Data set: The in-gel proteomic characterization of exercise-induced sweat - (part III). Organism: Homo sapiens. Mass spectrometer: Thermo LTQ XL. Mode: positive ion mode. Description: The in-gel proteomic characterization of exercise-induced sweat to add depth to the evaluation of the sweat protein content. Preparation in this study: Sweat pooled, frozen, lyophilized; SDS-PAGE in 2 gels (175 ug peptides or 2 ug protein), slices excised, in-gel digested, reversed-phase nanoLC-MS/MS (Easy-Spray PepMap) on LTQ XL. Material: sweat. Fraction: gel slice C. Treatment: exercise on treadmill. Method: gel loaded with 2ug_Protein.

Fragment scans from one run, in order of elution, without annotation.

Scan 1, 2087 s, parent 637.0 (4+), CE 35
Peak	Mass	rel. int.
1	695.6	100
2	652.6	87
3	624.0	37
4	689.6	33
5	719.4	33
6	618.9	28
7	569.9	26
8	757.3	20
9	444.1	18
10	373.2	16
11	568.3	12
12	683.7	10
13	628.3	9
14	573.2	8
15	713.3	7
16	646.7	6
17	563.8	6
18	556.2	5
19	536.1	4
20	751.5	4
21	803.3	4
22	487.2	3

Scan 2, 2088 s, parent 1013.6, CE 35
Peak	Mass	rel. int.
1	825.4	100
2	882.5	40
3	807.5	37
4	995.6	36
5	712.3	28
6	864.5	18
7	736.4	14
8	726.4	13
9	754.5	12
10	694.4	10
11	610.5	10
12	780.3	9
13	697.4	8
14	641.4	8
15	808.5	7
16	977.5	7
17	566.1	6
18	790.6	6
19	613.4	6
20	720.4	6
21	667.5	6
22	539.3	5
23	623.3	5
24	783.5	5
25	708.4	4
26	609.5	4
27	679.4	4
28	994.9	4
29	867.4	4
30	737.5	4
31	677.5	4
32	801.4	4
33	769.4	4
34	665.5	3
35	797.5	3
36	608.2	3

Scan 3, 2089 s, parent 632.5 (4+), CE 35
Peak	Mass	rel. int.
1	616.4	100
2	615.5	70
3	614.5	60
4	623.2	43
5	597.3	26
6	589.4	26
7	447.2	22
8	624.0	19
9	276.3	18
10	652.5	17
11	612.2	16
12	613.8	14
13	568.1	14
14	602.8	13
15	598.2	13
16	572.4	13
17	372.5	13
18	604.5	12
19	700.5	12
20	571.3	12
21	517.4	12
22	689.4	12
23	575.8	11
24	444.3	11
25	588.4	11
26	587.4	10
27	547.1	10
28	538.4	10
29	596.3	9
30	767.0	9
31	609.8	9
32	390.2	9
33	978.4	9
34	510.2	9
35	358.3	9
36	712.0	8

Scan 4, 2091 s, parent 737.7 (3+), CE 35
Peak	Mass	rel. int.
1	720.6	100
2	719.7	40
3	721.5	26
4	1033.4	23
5	934.6	21
6	897.2	21
7	726.5	21
8	905.8	18
9	1160.7	17
10	806.5	17
11	403.2	16
12	998.0	16
13	663.4	15
14	766.7	15
15	694.5	14
16	710.8	14
17	579.5	12
18	1034.1	12
19	775.1	12
20	595.4	12
21	1047.7	11
22	791.4	11
23	711.5	11
24	905.1	10
25	516.2	10
26	1024.4	10
27	678.4	10
28	664.5	9
29	962.8	9
30	878.6	8
31	991.6	8
32	560.8	7
33	718.9	7
34	464.4	7
35	702.3	7
36	1120.6	7

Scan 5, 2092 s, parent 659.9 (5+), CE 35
Peak	Mass	rel. int.
1	616.4	100
2	642.4	85
3	641.3	57
4	643.5	33
5	629.2	20
6	625.3	20
7	773.5	18
8	610.0	18
9	781.1	18
10	805.8	17
11	631.2	16
12	650.5	15
13	647.3	15
14	763.8	15
15	598.7	15
16	525.4	14
17	420.6	13
18	537.8	12
19	916.7	12
20	581.4	11
21	440.7	11
22	405.2	11
23	484.9	10
24	601.3	10
25	530.6	9
26	354.7	9
27	651.2	9
28	574.1	9
29	450.3	9
30	460.4	9
31	572.3	9
32	796.1	9
33	748.6	9
34	576.1	8
35	542.3	8
36	649.5	8

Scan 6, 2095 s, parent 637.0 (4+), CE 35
Peak	Mass	rel. int.
1	695.6	100
2	652.5	88
3	624.0	50
4	689.7	40
5	618.9	32
6	719.2	30
7	569.8	29
8	757.3	24
9	657.5	21
10	444.2	21
11	628.1	18
12	373.1	18
13	568.2	14
14	700.6	13
15	573.1	10
16	564.0	10
17	683.6	10
18	713.2	8
19	556.2	7
20	574.6	6
21	694.5	6
22	536.1	5
23	751.5	5
24	646.6	4
25	803.3	4
26	653.3	4
27	487.2	4
28	445.2	3
29	416.0	3

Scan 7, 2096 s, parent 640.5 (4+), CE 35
Peak	Mass	rel. int.
1	657.2	100
2	700.3	98
3	627.5	48
4	623.4	39
5	723.9	37
6	694.2	32
7	574.4	22
8	762.0	21
9	444.2	21
10	373.1	17
11	631.6	17
12	688.2	14
13	624.1	13
14	571.9	11
15	717.9	11
16	622.3	10
17	573.1	8
18	540.7	6
19	567.3	5
20	556.2	5
21	611.3	4
22	756.2	4
23	656.5	3
24	575.5	3
25	651.6	3
26	770.6	3
27	617.2	3

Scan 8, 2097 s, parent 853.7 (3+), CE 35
Peak	Mass	rel. int.
1	985.3	100
2	842.3	91
3	934.8	46
4	1050.3	35
5	1049.6	30
6	1085.4	27
7	835.8	25
8	810.9	22
9	737.2	19
10	1142.8	17
11	1142.2	14
12	836.5	14
13	1040.8	13
14	986.2	12
15	762.3	11
16	444.1	11
17	373.1	10
18	575.6	9
19	761.6	8
20	648.4	7
21	657.4	7
22	668.6	7
23	834.9	7
24	724.1	6
25	1184.3	6
26	756.1	6
27	730.2	5
28	1133.4	5
29	1036.6	5
30	1086.2	4
31	814.6	4
32	432.3	4
33	821.8	4
34	1149.7	4
35	976.8	4
36	803.2	4

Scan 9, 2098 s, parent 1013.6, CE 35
Peak	Mass	rel. int.
1	825.4	100
2	882.5	39
3	807.4	36
4	995.6	32
5	712.5	21
6	864.5	18
7	726.4	14
8	754.4	14
9	736.3	11
10	694.5	10
11	610.5	9
12	697.3	9
13	641.3	7
14	977.5	7
15	780.4	7
16	623.3	6
17	667.2	6
18	808.5	5
19	995.0	5
20	539.3	4
21	613.3	4
22	720.4	4
23	665.4	4
24	793.5	4
25	709.4	4
26	708.2	4
27	679.3	4
28	683.4	3
29	996.6	3
30	496.4	3
31	790.7	3
32	719.5	3
33	769.4	3
34	596.5	3
35	865.4	3
36	566.2	3

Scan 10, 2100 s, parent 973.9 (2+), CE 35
Peak	Mass	rel. int.
1	777.5	100
2	690.5	38
3	1152.5	36
4	890.6	30
5	955.9	25
6	1170.1	19
7	841.5	19
8	447.4	17
9	633.4	16
10	1500.5	13
11	1239.5	12
12	1482.7	11
13	955.1	11
14	956.7	11
15	1039.4	10
16	926.3	9
17	1257.7	9
18	1003.8	7
19	1170.8	7
20	1314.5	6
21	1057.4	6
22	1221.4	6
23	938.6	6
24	1296.7	5
25	1099.4	5
26	1081.3	5
27	951.0	5
28	900.3	5
29	1134.3	5
30	1772.6	5
31	907.1	5
32	759.5	4
33	446.8	4
34	1021.1	4
35	1754.5	4
36	760.4	4

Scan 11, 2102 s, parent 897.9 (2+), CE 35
Peak	Mass	rel. int.
1	777.5	100
2	1000.4	43
3	690.4	38
4	778.5	30
5	447.3	23
6	880.6	23
7	1018.4	16
8	1001.6	14
9	879.9	14
10	1330.6	13
11	633.5	12
12	1348.6	11
13	1087.5	11
14	1003.6	10
15	691.5	10
16	774.4	9
17	872.4	8
18	1105.5	7
19	871.3	6
20	1331.6	6
21	887.4	6
22	890.6	5
23	869.4	5
24	1144.5	5
25	982.5	5
26	759.4	5
27	1019.6	5
28	873.6	5
29	884.2	4
30	1088.6	4
31	1004.6	4
32	1349.6	4
33	634.5	4
34	775.6	4
35	1162.5	4
36	990.4	4

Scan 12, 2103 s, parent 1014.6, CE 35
Peak	Mass	rel. int.
1	825.4	100
2	826.4	78
3	808.5	42
4	882.4	40
5	807.5	40
6	883.4	39
7	996.6	33
8	995.6	32
9	712.3	23
10	737.3	22
11	713.3	21
12	865.5	17
13	727.3	15
14	695.4	14
15	864.5	13
16	754.5	13
17	726.4	12
18	610.4	12
19	736.3	10
20	694.4	10
21	641.4	10
22	780.4	9
23	978.6	8
24	755.4	8
25	790.4	7
26	624.3	7
27	666.4	7
28	697.5	6
29	709.4	6
30	623.4	6
31	781.4	6
32	720.4	6
33	977.6	6
34	642.4	5
35	539.3	5
36	613.4	5

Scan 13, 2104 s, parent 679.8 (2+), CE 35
Peak	Mass	rel. int.
1	594.9	100
2	661.5	29
3	522.4	26
4	664.5	22
5	984.2	22
6	1041.4	21
7	662.5	19
8	1188.6	16
9	1083.6	16
10	593.2	16
11	837.4	15
12	926.4	13
13	660.7	12
14	811.4	12
15	633.5	11
16	375.5	11
17	670.5	10
18	548.2	9
19	644.1	9
20	766.1	9
21	649.3	7
22	585.6	7
23	465.4	6
24	667.2	6
25	634.5	5
26	466.4	5
27	433.1	5
28	519.2	4
29	565.1	4
30	276.2	4
31	557.0	4
32	650.8	4
33	528.6	4
34	544.6	4
35	566.2	4
36	530.0	4

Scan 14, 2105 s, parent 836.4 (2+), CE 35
Peak	Mass	rel. int.
1	827.5	100
2	1013.5	68
3	819.0	62
4	866.5	54
5	737.3	38
6	1159.6	33
7	1126.6	33
8	642.3	31
9	1344.7	30
10	496.2	29
11	310.2	24
12	609.3	23
13	789.3	23
14	818.2	21
15	1429.6	19
16	529.2	18
17	817.4	16
18	641.5	15
19	917.4	15
20	788.5	12
21	1269.7	12
22	715.4	11
23	528.4	11
24	1345.5	11
25	1027.6	11
26	1507.7	10
27	918.6	10
28	1362.8	9
29	1158.6	9
30	1525.7	9
31	720.3	8
32	1255.7	8
33	1216.5	8
34	386.2	8
35	821.5	8
36	826.9	8

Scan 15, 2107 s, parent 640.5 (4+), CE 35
Peak	Mass	rel. int.
1	622.7	100
2	611.3	37
3	595.7	36
4	621.7	35
5	623.5	33
6	631.8	25
7	700.1	25
8	620.0	23
9	630.8	22
10	627.7	21
11	770.8	21
12	624.3	20
13	583.3	18
14	605.4	17
15	609.9	17
16	764.8	15
17	600.6	14
18	506.0	14
19	691.5	13
20	711.0	13
21	687.7	13
22	984.7	13
23	262.0	12
24	629.5	12
25	625.7	12
26	568.3	12
27	947.0	11
28	752.2	11
29	719.8	11
30	618.5	11
31	539.7	11
32	528.4	11
33	521.7	11
34	922.5	11
35	628.7	10
36	772.2	10

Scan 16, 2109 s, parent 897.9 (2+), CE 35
Peak	Mass	rel. int.
1	777.5	100
2	1000.5	39
3	690.5	37
4	778.5	29
5	447.3	22
6	880.6	21
7	1018.4	16
8	880.0	15
9	633.4	13
10	1001.5	13
11	1330.6	12
12	1003.7	11
13	1087.5	10
14	691.5	10
15	1348.5	9
16	887.4	8
17	1331.6	8
18	774.4	7
19	869.3	6
20	872.5	6
21	873.4	5
22	1105.5	5
23	871.4	5
24	1349.5	5
25	1004.6	5
26	775.6	5
27	1019.4	5
28	890.6	5
29	982.3	5
30	759.5	5
31	1144.5	4
32	1069.4	4
33	1088.6	4
34	448.4	4
35	1070.4	3
36	824.6	3

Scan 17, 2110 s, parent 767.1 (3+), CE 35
Peak	Mass	rel. int.
1	1077.3	100
2	1068.4	46
3	755.5	29
4	977.5	24
5	653.0	14
6	605.5	10
7	1020.8	10
8	1059.9	9
9	749.6	9
10	596.6	9
11	1069.2	7
12	748.5	7
13	978.5	7
14	1090.6	5
15	862.6	5
16	661.9	5
17	955.4	5
18	719.4	5
19	964.2	5
20	710.9	5
21	639.1	5
22	1012.3	4
23	740.0	4
24	662.5	4
25	746.2	4
26	644.3	4
27	1063.3	4
28	1003.2	3
29	747.0	3
30	1011.4	3
31	633.5	3

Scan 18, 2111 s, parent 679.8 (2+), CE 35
Peak	Mass	rel. int.
1	594.8	100
2	522.4	33
3	1041.7	30
4	664.5	25
5	593.4	23
6	661.2	20
7	837.4	20
8	1188.5	19
9	811.6	18
10	984.4	15
11	375.3	14
12	1083.4	14
13	662.3	14
14	926.4	12
15	670.3	9
16	644.7	9
17	548.3	9
18	276.2	8
19	819.3	8
20	667.4	7
21	766.5	7
22	665.8	7
23	586.0	7
24	649.2	7
25	1212.5	6
26	644.0	6
27	695.2	6
28	805.9	6
29	647.9	5
30	557.4	5
31	633.3	5
32	634.3	5
33	966.4	5
34	669.4	5
35	783.4	4
36	530.2	4

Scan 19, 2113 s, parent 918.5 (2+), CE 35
Peak	Mass	rel. int.
1	790.2	100
2	909.5	41
3	901.3	31
4	900.5	24
5	589.4	17
6	895.9	16
7	759.5	15
8	1266.8	13
9	1579.0	13
10	910.1	12
11	1580.1	12
12	906.5	11
13	887.0	11
14	1108.7	10
15	887.7	10
16	1007.6	9
17	899.9	9
18	896.7	9
19	688.6	8
20	781.1	8
21	1267.9	8
22	891.9	7
23	781.7	6
24	1209.8	5
25	1042.6	5
26	874.2	4
27	1109.8	4
28	760.6	4
29	488.4	4
30	892.7	4
31	590.5	4
32	907.6	4
33	877.3	4
34	886.3	3
35	891.2	3
36	903.2	3

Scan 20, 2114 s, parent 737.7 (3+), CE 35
Peak	Mass	rel. int.
1	720.5	100
2	719.4	36
3	721.5	29
4	1033.5	22
5	694.4	21
6	934.5	21
7	710.8	19
8	726.3	17
9	595.5	17
10	806.5	14
11	1160.7	13
12	997.8	13
13	579.3	13
14	905.7	12
15	663.4	11
16	711.6	10
17	791.6	10
18	403.3	10
19	896.6	9
20	516.4	9
21	766.7	9
22	962.2	9
23	1024.9	9
24	1047.6	9
25	678.4	9
26	904.9	9
27	878.5	8
28	989.3	8
29	561.0	8
30	695.5	7
31	546.7	7
32	670.4	7
33	429.2	7
34	897.4	7
35	991.7	7
36	664.4	7

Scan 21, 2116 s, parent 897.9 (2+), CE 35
Peak	Mass	rel. int.
1	777.5	100
2	1000.4	42
3	690.4	37
4	880.1	30
5	447.3	21
6	1018.5	18
7	1330.5	16
8	1003.6	13
9	633.4	13
10	1348.5	12
11	1087.4	11
12	774.3	9
13	869.5	8
14	872.5	8
15	1105.5	7
16	871.3	6
17	887.4	5
18	759.5	5
19	982.4	5
20	1144.4	5
21	778.5	4
22	873.6	4
23	884.0	4
24	775.5	4
25	1069.4	4
26	792.3	3

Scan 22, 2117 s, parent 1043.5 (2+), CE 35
Peak	Mass	rel. int.
1	1193.6	100
2	893.4	92
3	875.5	39
4	1026.0	37
5	1175.5	30
6	1176.5	24
7	876.6	14
8	1680.8	13
9	1025.3	12
10	1026.7	10
11	1094.4	9
12	1007.4	9
13	992.6	7
14	894.5	6
15	1061.5	6
16	1880.8	6
17	989.2	5
18	998.0	5
19	1194.7	5
20	974.6	4
21	928.5	4
22	1158.7	4
23	802.6	4
24	932.0	4
25	1157.8	4
26	1079.7	3
27	1017.3	3
28	1581.6	3
29	1077.5	3
30	1264.6	3

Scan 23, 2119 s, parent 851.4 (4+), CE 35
Peak	Mass	rel. int.
1	1048.3	100
2	1015.3	74
3	991.5	45
4	833.7	41
5	910.2	40
6	778.8	35
7	814.4	34
8	881.1	21
9	838.6	19
10	834.7	16
11	1042.4	14
12	979.9	14
13	947.2	14
14	953.1	14
15	779.5	14
16	787.6	13
17	832.8	12
18	776.1	12
19	1044.4	10
20	797.8	9
21	687.7	9
22	776.7	9
23	1009.2	9
24	904.7	9
25	1009.8	8
26	690.8	7
27	966.5	6
28	805.0	6
29	1077.5	6
30	842.4	6
31	941.1	6
32	786.4	5
33	985.3	5
34	1003.5	5
35	798.8	5
36	875.1	5

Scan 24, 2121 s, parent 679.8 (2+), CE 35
Peak	Mass	rel. int.
1	594.8	100
2	522.3	34
3	811.5	31
4	664.3	29
5	662.4	27
6	661.4	26
7	593.4	26
8	837.3	25
9	670.8	24
10	1041.6	23
11	1188.7	19
12	375.3	18
13	984.3	17
14	548.4	14
15	633.2	12
16	649.5	11
17	766.5	11
18	667.3	11
19	1212.5	10
20	1083.4	10
21	660.8	10
22	648.0	9
23	636.5	9
24	650.9	9
25	276.3	9
26	592.8	9
27	618.1	8
28	666.2	8
29	465.4	8
30	580.3	8
31	651.8	8
32	464.7	8
33	819.3	7
34	619.3	7
35	644.3	7
36	585.9	6

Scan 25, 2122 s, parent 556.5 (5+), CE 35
Peak	Mass	rel. int.
1	624.7	100
2	642.9	56
3	581.0	45
4	696.3	41
5	657.8	33
6	667.5	29
7	695.7	21
8	790.7	21
9	870.7	21
10	642.3	21
11	454.8	18
12	493.6	15
13	809.4	14
14	595.4	14
15	468.8	12
16	638.2	10
17	936.4	10
18	694.4	10
19	574.9	9
20	740.3	9
21	455.5	9
22	538.1	9
23	618.9	9
24	528.1	8
25	704.7	8
26	908.6	8
27	597.5	8
28	405.4	8
29	347.9	7
30	596.7	7
31	539.2	6
32	810.5	6
33	871.7	6
34	534.9	6
35	520.5	6
36	441.0	5

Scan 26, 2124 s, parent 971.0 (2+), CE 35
Peak	Mass	rel. int.
1	905.2	100
2	896.6	73
3	848.7	56
4	878.5	53
5	1120.6	51
6	839.8	37
7	1063.5	29
8	950.4	24
9	991.5	23
10	954.2	18
11	887.8	17
12	821.4	17
13	1121.6	17
14	779.4	15
15	840.6	14
16	1548.8	13
17	879.6	12
18	1420.8	12
19	664.4	12
20	953.4	12
21	775.2	12
22	1291.7	10
23	890.9	10
24	1064.5	10
25	1549.8	10
26	992.6	9
27	1046.5	9
28	891.6	9
29	882.7	9
30	831.6	8
31	1421.7	7
32	834.7	7
33	689.4	7
34	933.4	6
35	951.4	6
36	1277.5	6

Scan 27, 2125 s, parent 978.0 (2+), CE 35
Peak	Mass	rel. int.
1	921.8	100
2	1745.0	18
3	960.8	17
4	1746.0	13
5	912.9	12
6	873.3	10
7	750.5	9
8	587.3	9
9	1106.7	8
10	961.7	7
11	913.7	7
12	1549.0	6
13	1333.7	6
14	864.7	6
15	1434.9	5
16	863.9	5
17	474.2	4
18	1219.7	4
19	1435.8	4
20	1549.9	3
21	1368.6	3
22	1107.8	3
23	751.5	3
24	1205.7	3

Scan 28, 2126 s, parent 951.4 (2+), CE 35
Peak	Mass	rel. int.
1	1350.8	100
2	1658.7	83
3	1648.8	45
4	1192.7	44
5	1659.8	42
6	552.2	41
7	1079.5	41
8	1351.8	35
9	823.4	28
10	851.4	27
11	1649.9	19
12	1051.6	18
13	1263.6	18
14	470.3	17
15	1640.8	16
16	1350.2	16
17	692.3	15
18	1559.7	14
19	1080.7	13
20	1193.7	12
21	934.3	12
22	933.2	10
23	405.3	9
24	524.3	9
25	805.4	8
26	1560.7	8
27	736.5	8
28	1541.6	6
29	1052.7	6
30	553.1	6
31	1630.8	5
32	852.5	5
33	607.4	5
34	710.2	5
35	343.3	5
36	1295.7	5

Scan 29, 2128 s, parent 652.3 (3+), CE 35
Peak	Mass	rel. int.
1	634.5	100
2	854.1	96
3	569.9	64
4	633.6	58
5	625.9	41
6	730.2	35
7	529.8	33
8	643.2	29
9	635.3	29
10	640.5	28
11	551.2	27
12	359.3	25
13	618.7	25
14	638.1	24
15	563.8	24
16	741.3	23
17	804.6	20
18	637.1	18
19	794.7	17
20	575.4	17
21	642.4	16
22	606.6	16
23	761.6	16
24	621.4	16
25	641.2	16
26	631.8	15
27	432.4	15
28	733.0	15
29	862.8	15
30	603.5	15
31	802.6	15
32	617.3	15
33	624.2	14
34	1101.9	14
35	570.7	14
36	803.6	14

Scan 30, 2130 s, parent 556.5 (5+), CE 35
Peak	Mass	rel. int.
1	624.8	100
2	642.4	47
3	695.9	43
4	580.9	39
5	643.1	32
6	657.7	27
7	667.6	26
8	455.0	23
9	696.5	22
10	493.6	19
11	871.2	16
12	809.5	16
13	468.8	15
14	595.5	15
15	581.5	13
16	790.5	13
17	791.3	12
18	538.1	12
19	539.1	12
20	638.5	10
21	870.4	10
22	548.0	10
23	740.2	9
24	527.4	9
25	694.5	8
26	575.5	8
27	597.4	8
28	405.4	7
29	535.2	7
30	333.9	7
31	705.2	7
32	810.6	7
33	520.6	7
34	908.6	7
35	935.9	6
36	540.2	6

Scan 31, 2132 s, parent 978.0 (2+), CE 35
Peak	Mass	rel. int.
1	921.8	100
2	1744.9	17
3	960.4	16
4	1745.9	13
5	961.3	12
6	912.9	10
7	750.5	10
8	873.3	10
9	1106.7	8
10	587.3	8
11	1333.9	7
12	1548.9	6
13	864.6	6
14	913.6	5
15	1434.8	5
16	1219.8	5
17	863.7	4
18	474.3	4
19	1549.9	4
20	1368.7	4
21	1107.8	3
22	1728.0	3
23	1188.7	3

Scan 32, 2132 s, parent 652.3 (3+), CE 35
Peak	Mass	rel. int.
1	854.0	100
2	633.7	95
3	634.6	95
4	854.6	88
5	730.0	64
6	803.5	61
7	569.6	57
8	563.8	54
9	643.1	43
10	640.7	40
11	631.6	39
12	529.6	33
13	639.7	33
14	589.3	30
15	580.5	27
16	359.4	27
17	635.6	27
18	607.3	25
19	642.5	25
20	730.6	25
21	684.8	25
22	568.5	24
23	628.7	23
24	714.7	23
25	587.4	22
26	517.1	22
27	624.3	22
28	741.5	22
29	820.4	22
30	603.3	21
31	641.7	21
32	874.7	20
33	744.4	20
34	432.3	20
35	504.5	20
36	570.4	19

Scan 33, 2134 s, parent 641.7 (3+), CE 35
Peak	Mass	rel. int.
1	608.4	100
2	460.4	32
3	657.4	16
4	723.4	13
5	623.7	12
6	732.6	12
7	629.6	12
8	557.0	11
9	700.3	11
10	559.4	10
11	682.7	10
12	674.0	9
13	718.3	8
14	631.9	7
15	389.2	7
16	724.1	7
17	627.7	5
18	758.9	5
19	767.8	4
20	602.5	4
21	669.1	4
22	574.4	4
23	709.5	4
24	660.5	4
25	809.5	4
26	541.7	4
27	714.6	3
28	548.0	3
29	694.3	3

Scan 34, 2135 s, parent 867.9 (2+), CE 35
Peak	Mass	rel. int.
1	1056.6	100
2	849.6	82
3	736.9	71
4	547.4	60
5	1358.5	41
6	377.2	39
7	850.6	35
8	660.5	31
9	1170.7	29
10	1341.8	29
11	773.6	24
12	1188.5	23
13	1473.6	21
14	476.3	20
15	1259.5	19
16	1341.2	17
17	262.2	17
18	662.4	16
19	848.8	16
20	1171.6	15
21	888.5	14
22	962.3	14
23	1058.5	13
24	1242.7	13
25	679.3	12
26	1075.5	11
27	1472.7	10
28	813.7	10
29	1284.7	9
30	645.3	9
31	855.1	9
32	846.2	8
33	1057.7	7
34	812.9	7
35	841.1	6
36	847.2	6

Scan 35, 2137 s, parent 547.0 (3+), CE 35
Peak	Mass	rel. int.
1	720.2	100
2	711.7	11
3	529.5	10
4	663.2	10
5	535.7	6
6	173.1	5
7	480.5	4
8	262.1	4
9	528.1	4

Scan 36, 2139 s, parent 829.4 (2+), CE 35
Peak	Mass	rel. int.
1	820.6	100
2	1013.6	35
3	866.5	28
4	811.9	19
5	1145.6	19
6	496.3	18
7	628.2	18
8	1014.6	17
9	737.4	17
10	1331.6	16
11	775.2	14
12	812.6	14
13	609.5	14
14	867.5	14
15	1126.5	13
16	310.2	12
17	1330.6	11
18	515.2	11
19	1127.6	9
20	1146.7	9
21	904.4	8
22	1255.7	7
23	903.5	6
24	738.4	6
25	1494.5	6
26	514.4	5
27	1032.3	5
28	1415.8	5
29	1348.5	5
30	627.4	5
31	1144.8	5
32	1416.7	5
33	439.3	4
34	386.2	4
35	774.4	4
36	1162.4	4

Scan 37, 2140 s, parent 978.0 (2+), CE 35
Peak	Mass	rel. int.
1	921.8	100
2	1744.9	17
3	960.6	14
4	913.0	12
5	1745.9	12
6	750.5	10
7	961.4	10
8	873.3	9
9	587.4	8
10	1106.6	7
11	1548.9	6
12	913.7	6
13	864.7	5
14	863.7	5
15	1333.8	5
16	1434.8	5
17	1219.8	5
18	474.3	4
19	955.9	3
20	1205.7	3
21	1728.1	3

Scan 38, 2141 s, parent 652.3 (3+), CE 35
Peak	Mass	rel. int.
1	603.5	100
2	684.9	73
3	587.4	51
4	741.6	47
5	750.5	45
6	854.2	42
7	346.3	34
8	569.8	32
9	1092.6	32
10	474.2	30
11	730.1	29
12	563.9	22
13	1205.8	21
14	634.4	19
15	642.7	16
16	546.8	15
17	804.1	15
18	834.1	15
19	635.4	14
20	676.3	14
21	640.5	13
22	457.2	13
23	570.5	12
24	803.2	12
25	1368.7	11
26	487.1	9
27	805.4	8
28	733.6	8
29	732.8	8
30	555.1	8
31	621.8	8
32	978.4	8
33	1206.6	7
34	751.5	7
35	588.4	7
36	329.2	7

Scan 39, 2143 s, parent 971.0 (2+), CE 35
Peak	Mass	rel. int.
1	904.9	100
2	896.4	91
3	878.5	85
4	1120.6	83
5	905.6	76
6	848.4	68
7	953.8	65
8	839.8	60
9	849.0	55
10	1063.5	49
11	991.5	45
12	950.4	39
13	1121.7	37
14	897.1	36
15	1548.8	32
16	891.2	31
17	1420.7	28
18	775.1	28
19	840.5	28
20	879.5	27
21	821.5	27
22	1291.7	24
23	664.4	22
24	779.4	22
25	887.3	21
26	1046.4	18
27	888.0	17
28	1421.7	16
29	1064.7	15
30	992.7	14
31	954.7	14
32	1549.9	14
33	834.6	14
34	952.8	13
35	804.4	12
36	672.2	12

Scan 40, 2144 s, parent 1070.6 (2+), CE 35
Peak	Mass	rel. int.
1	1355.8	100
2	1356.9	48
3	768.4	18
4	1258.8	11
5	785.4	10
6	1053.3	10
7	1526.9	9
8	951.6	8
9	1052.4	7
10	689.4	7
11	767.4	7
12	750.3	6
13	769.4	5
14	1527.9	5
15	751.4	5
16	1259.8	4
17	678.7	4
18	1451.6	4
19	788.5	4
20	740.5	4
21	565.3	3
22	1469.9	3
23	1337.7	3
